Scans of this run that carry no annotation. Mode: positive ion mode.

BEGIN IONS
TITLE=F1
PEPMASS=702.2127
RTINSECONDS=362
111.974 10
223.064 45
224.062 15
225.042 23
268.992 15
281.049 29
282.047 16
285.013 12
286.008 16
287.012 16
295.153 11
297.075 10
300.065 17
341.017 18
355.068 100
356.070 39
357.064 31
358.071 13
359.023 23
360.030 11
361.228 11
363.226 12
371.099 75
372.097 40
373.107 20
415.230 11
429.091 74
430.095 18
445.114 67
446.126 16
559.531 10
641.421 9
647.460 10
663.455 82
664.475 24
699.475 11
END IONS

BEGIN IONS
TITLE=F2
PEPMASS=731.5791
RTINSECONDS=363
80.948 5
184.073 100
185.072 5
195.173 4
217.084 4
261.221 4
275.194 4
281.244 3
283.154 4
283.262 3
308.304 5
337.274 12
392.298 6
400.748 4
411.884 4
445.323 4
457.357 4
458.847 4
467.355 3
530.192 4
537.380 3
567.430 3
568.395 4
573.513 5
575.282 4
646.185 4
655.390 4
656.383 3
662.442 4
686.459 4
694.158 4
713.591 5
726.792 5
728.527 4
728.612 3
729.418 4
END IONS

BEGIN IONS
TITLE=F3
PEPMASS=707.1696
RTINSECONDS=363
95.048 5
148.003 4
169.796 4
184.074 5
184.133 3
225.060 4
299.056 3
355.072 5
356.066 5
357.065 4
369.353 4
371.100 6
372.101 6
373.093 6
431.085 6
447.127 9
470.356 3
487.902 5
507.099 3
563.525 4
566.546 3
576.697 3
589.306 5
619.341 3
640.718 3
641.480 7
643.421 5
664.877 4
668.500 4
672.459 3
693.136 3
699.098 3
703.557 4
704.559 3
705.438 3
707.170 100
END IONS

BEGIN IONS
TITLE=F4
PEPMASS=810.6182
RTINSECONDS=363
146.982 3
184.073 100
185.076 8
623.502 3
641.473 4
663.449 2
747.483 2
748.494 5
763.370 3
806.566 6
807.572 9
808.583 8
END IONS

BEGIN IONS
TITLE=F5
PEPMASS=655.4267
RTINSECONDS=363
83.090 9
125.135 7
156.980 7
158.993 6
160.991 8
167.023 6
173.004 9
175.008 7
199.026 7
201.045 7
225.055 8
257.063 6
259.129 6
281.238 6
284.815 7
373.183 13
373.238 8
374.179 9
375.179 23
389.184 9
391.199 100
392.204 18
393.199 24
398.192 6
427.031 8
472.818 7
512.387 6
599.468 6
603.348 6
611.430 7
613.428 6
621.439 9
622.449 9
652.565 7
653.432 28
655.429 25
END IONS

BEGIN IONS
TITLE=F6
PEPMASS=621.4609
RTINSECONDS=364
229.929 3
289.943 3
339.252 25
340.254 7
413.975 2
415.970 4
455.984 3
475.996 3
477.988 2
540.007 12
541.003 3
558.024 4
618.480 2
619.492 100
END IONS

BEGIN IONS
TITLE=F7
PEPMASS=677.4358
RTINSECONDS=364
80.947 8
223.096 7
284.804 7
325.214 7
359.160 8
361.230 44
361.923 6
362.226 7
367.223 7
393.151 6
405.236 6
419.003 7
453.256 9
463.281 7
469.324 6
472.313 6
504.347 5
539.061 10
554.362 8
598.383 8
606.931 8
612.481 9
615.420 6
619.490 10
634.404 8
635.396 13
636.427 9
639.360 7
641.474 100
642.477 46
643.489 10
658.985 8
664.450 7
674.376 6
675.478 11
675.522 20
END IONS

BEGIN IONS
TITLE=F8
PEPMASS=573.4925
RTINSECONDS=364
123.117 8
137.130 11
151.116 9
164.949 13
167.104 12
173.134 9
193.115 8
217.082 10
220.019 7
265.204 8
275.272 10
277.214 9
289.252 7
291.232 8
310.306 7
311.110 8
326.803 7
339.168 10
391.360 13
407.324 10
416.364 12
449.372 8
457.371 8
458.116 9
459.380 9
477.402 18
478.397 10
495.273 10
495.997 10
522.382 7
539.444 9
559.476 32
560.475 7
571.368 19
571.438 7
573.496 100
END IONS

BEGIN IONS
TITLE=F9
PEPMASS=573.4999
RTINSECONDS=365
107.071 8
141.128 8
152.091 8
153.124 9
163.148 8
177.118 11
188.910 10
190.086 8
195.144 9
203.177 10
243.212 12
249.184 8
255.238 8
259.206 10
280.228 8
291.220 16
293.209 8
293.251 8
316.027 10
345.159 14
347.139 11
347.267 9
369.287 10
374.009 8
389.345 9
391.346 9
525.441 10
530.447 9
537.429 12
541.464 21
557.462 8
559.473 33
571.361 10
571.424 13
571.465 10
573.495 100
END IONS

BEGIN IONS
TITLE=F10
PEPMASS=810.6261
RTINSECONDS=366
124.997 5
184.073 100
185.081 5
361.248 3
496.339 2
624.505 4
747.493 2
806.567 9
807.569 5
808.577 6
END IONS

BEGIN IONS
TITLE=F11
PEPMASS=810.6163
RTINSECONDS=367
184.072 100
185.076 11
623.504 3
624.503 3
641.470 3
806.575 7
807.561 8
808.568 6
END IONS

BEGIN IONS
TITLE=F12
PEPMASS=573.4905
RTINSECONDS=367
101.095 10
107.964 7
125.133 9
134.966 7
155.145 11
157.120 8
179.068 7
181.057 9
187.146 11
222.044 8
242.848 7
259.206 8
263.244 10
265.217 9
280.249 9
285.814 7
288.228 9
313.348 8
344.888 9
349.322 9
361.303 9
388.115 7
391.365 6
394.311 8
405.371 7
417.409 6
418.737 6
434.738 10
443.042 7
535.447 6
555.395 8
556.390 6
559.468 16
570.581 14
571.444 6
573.493 100
END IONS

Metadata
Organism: Homo sapiens
Acquired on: maXis
Study: DrugMetabolism
Keywords: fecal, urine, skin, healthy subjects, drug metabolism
